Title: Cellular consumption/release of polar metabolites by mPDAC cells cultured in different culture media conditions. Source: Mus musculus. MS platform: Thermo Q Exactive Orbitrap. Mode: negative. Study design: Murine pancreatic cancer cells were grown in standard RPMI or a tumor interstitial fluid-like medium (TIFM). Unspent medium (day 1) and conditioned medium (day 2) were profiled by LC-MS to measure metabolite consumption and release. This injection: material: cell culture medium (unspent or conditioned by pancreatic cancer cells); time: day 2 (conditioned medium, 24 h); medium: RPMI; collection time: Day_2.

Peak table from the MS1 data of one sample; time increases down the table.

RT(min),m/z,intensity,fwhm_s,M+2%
6.59,139.027,3.2e4,24,-
6.61,130.093,1.3e5,13,-
6.61,136.108,9.5e4,15,-
6.61,141.925,3.1e4,29,-
6.61,283.166,2.5e4,10,-
6.61,137.992,2.4e4,32,-
6.63,130.084,1.5e5,10,-
6.63,131.085,7.8e4,13,-
6.65,304.055,1.6e5,10,-
6.65,130.083,1.5e5,17,-
6.65,130.067,3.4e4,12,-
6.65,358.883,2.5e4,31,-
6.65,87.046,2.2e4,30,-
6.65,107.054,2.1e4,15,-
6.65,214.072,2.1e4,14,-
6.67,334.060,1.3e5,14,-
6.67,130.094,1.1e5,7,-
6.67,130.104,4.7e4,12,-
6.67,130.096,4.3e4,15,-
6.67,130.098,4.1e4,6,-
6.67,130.075,3.7e4,19,-
6.67,130.076,3.6e4,10,-
6.67,226.077,3.0e4,17,-
6.67,177.042,2.9e4,29,-
6.67,137.025,2.2e4,25,-
6.67,134.974,2.1e4,35,-
6.67,130.106,2.0e4,10,-
6.69,173.959,8.1e4,25,-
6.69,166.083,6.1e4,32,-
6.69,132.095,3.1e4,14,-
6.69,355.047,3.0e4,17,-
6.69,270.066,3.0e4,20,-
6.69,115.004,2.9e4,19,-
6.69,553.821,2.4e4,6,-
6.69,333.039,1.9e4,15,-
6.71,139.020,1.2e5,14,-
6.71,310.099,8.9e4,26,-
6.71,293.046,3.1e4,10,-
6.71,145.052,1.9e4,29,-
6.73,232.926,9.2e4,26,-
6.73,149.048,4.6e4,8,-
6.73,184.969,3.4e4,42,-
6.73,310.904,3.0e4,26,-
6.73,238.110,2.4e4,24,-
6.73,188.907,2.4e4,17,-
6.73,156.068,2.3e4,26,-
6.73,335.905,2.1e4,24,-
6.75,154.948,8.6e4,24,-
6.75,523.382,2.0e4,13,-
6.77,208.936,3.7e4,26,-
6.77,213.015,2.5e4,24,-
6.77,290.896,2.1e4,27,-
6.79,424.025,2.9e4,7,-
6.79,210.933,2.4e4,18,-
6.79,250.852,1.9e4,8,-
6.81,126.906,1.8e5,19,-
6.81,322.011,1.6e5,15,13
6.81,94.984,4.5e4,27,-
6.81,400.107,4.0e4,14,-
6.81,300.872,2.8e4,17,-
6.81,332.862,2.2e4,7,-
6.83,191.032,5.7e4,32,-
6.83,242.963,2.1e4,27,-
6.85,187.043,1.2e5,5,-
6.85,190.053,8.1e4,7,-
6.85,94.993,2.1e4,17,-
6.87,299.071,4.7e4,13,-
6.87,411.093,3.8e4,25,-
6.87,244.033,2.5e4,13,-
6.87,116.036,1.9e4,41,-
6.89,865.166,2.6e4,6,-
6.89,160.951,2.1e4,35,-
6.89,121.030,2.1e4,19,-
6.91,153.062,5.7e4,13,-
6.91,424.001,3.6e4,7,-
6.91,143.036,2.1e4,31,-
6.91,250.850,2.0e4,33,-
6.93,94.985,5.2e4,6,-
6.93,133.058,4.0e4,11,-
6.93,335.009,3.3e4,8,-
6.93,553.790,3.2e4,8,-
6.93,148.051,2.7e4,8,-
6.95,325.187,7.3e4,12,-
6.95,225.066,4.3e4,15,-
6.95,242.105,3.2e4,17,-
6.95,339.203,3.1e4,19,-
6.95,128.075,2.9e4,14,-
6.95,128.005,2.9e4,12,-
6.95,328.977,2.7e4,19,-
6.96,133.048,9.9e4,10,-
6.96,311.171,6.1e4,24,-
6.96,128.998,2.2e4,37,-
6.98,117.020,6.3e4,159,-
6.98,190.011,5.9e4,33,-
6.98,351.863,2.0e4,42,-
7.00,384.997,5.2e4,49,-
7.00,159.527,5.0e4,8,-
7.00,228.962,2.1e4,10,-
7.02,306.016,2.8e4,8,-
7.02,227.130,2.7e4,12,-
7.02,469.732,2.4e4,12,-
7.04,133.049,1.8e5,20,-
7.04,128.049,1.4e5,14,-
7.04,117.930,5.9e4,36,-
7.04,255.983,4.2e4,24,-
7.04,133.068,3.5e4,13,-
7.04,149.995,3.2e4,18,-
7.04,327.999,3.1e4,15,-
7.04,297.155,2.3e4,32,-
7.04,85.151,2.1e4,11,-
7.04,137.987,1.9e4,8,-
7.04,115.603,1.9e4,20,-
7.06,131.036,4.3e4,8,-
7.06,196.912,3.9e4,13,-
7.06,116.026,2.7e4,15,-
7.06,411.494,2.2e4,15,-
7.06,168.751,2.2e4,11,-
7.08,335.037,3.8e4,5,-
7.08,259.084,2.6e4,14,-
7.10,128.021,1.4e5,13,-
7.10,128.054,1.4e5,13,-
7.10,224.279,2.6e4,8,-
7.12,128.056,1.0e5,8,-
7.12,128.015,8.2e4,17,-
7.12,98.025,4.0e4,19,-
7.12,469.738,3.8e4,23,-
7.12,350.359,3.7e4,33,-
7.12,114.935,3.5e4,11,-
7.12,125.901,2.7e4,7,-
7.12,119.946,2.2e4,18,-
7.14,160.028,1.9e5,27,-
7.14,128.015,1.4e5,12,-
7.14,284.079,1.2e5,19,-
7.14,159.531,7.5e4,7,-
7.14,218.006,5.0e4,26,-
7.14,121.005,4.7e4,17,-
7.14,384.519,3.0e4,10,-
7.14,256.238,2.9e4,6,-
7.14,484.934,2.9e4,12,-
7.14,366.170,2.6e4,15,-
7.14,74.844,2.4e4,17,-
7.14,90.031,2.3e4,7,-
7.16,133.048,1.8e5,20,-
7.16,304.007,7.7e4,35,-
7.16,232.979,7.3e4,19,-
7.16,143.917,7.1e4,45,-
7.16,229.042,4.8e4,23,-
7.16,115.034,4.8e4,26,-
7.16,86.409,3.3e4,19,-
7.16,216.295,3.0e4,26,-
7.16,82.030,2.8e4,9,-
7.16,113.226,2.7e4,26,-
7.18,134.050,8.6e4,19,-
7.18,662.394,5.6e4,25,-
7.18,133.038,5.3e4,17,-
7.18,523.380,4.7e4,24,-
7.18,301.044,4.0e4,19,-
7.18,261.093,3.6e4,18,-
7.18,232.614,3.6e4,23,-
7.18,256.743,3.2e4,25,-
7.18,88.799,2.9e4,13,-
7.18,94.773,2.6e4,27,-
7.18,155.717,2.5e4,21,-
7.18,80.141,2.4e4,20,-
7.20,150.018,1.9e5,29,-
7.20,159.533,9.4e4,11,-
7.20,662.405,6.2e4,20,-
7.20,174.042,5.0e4,12,-
7.20,155.035,4.8e4,19,-
7.20,294.402,3.9e4,24,-
7.20,608.035,3.5e4,12,-
7.20,245.159,3.4e4,23,-
7.20,409.948,3.3e4,12,-
7.20,162.539,3.2e4,18,-
7.20,271.320,3.2e4,18,-
7.20,184.704,3.1e4,27,-
7.20,98.782,3.1e4,11,-
7.20,97.521,3.0e4,23,-
7.20,144.137,3.0e4,19,-
7.20,264.922,3.0e4,20,-
7.20,230.968,3.0e4,31,-
7.20,158.588,2.8e4,13,-
7.20,121.234,2.8e4,5,-
7.20,104.413,2.7e4,29,-
7.20,107.594,2.6e4,21,-
7.20,179.924,2.6e4,15,-
7.20,123.298,2.5e4,15,-
7.20,109.795,2.5e4,18,-
7.20,99.418,2.5e4,30,-
7.20,86.021,2.2e4,14,-
7.20,78.090,2.2e4,24,-
7.22,267.113,8.3e4,20,-
7.22,111.021,6.6e4,31,-
7.22,553.791,5.8e4,9,-
7.22,159.473,4.6e4,18,-
7.22,405.977,4.0e4,20,-
7.22,365.138,3.8e4,17,-
7.22,250.852,3.8e4,21,-
7.22,221.008,3.5e4,20,-
7.22,146.693,3.4e4,10,-
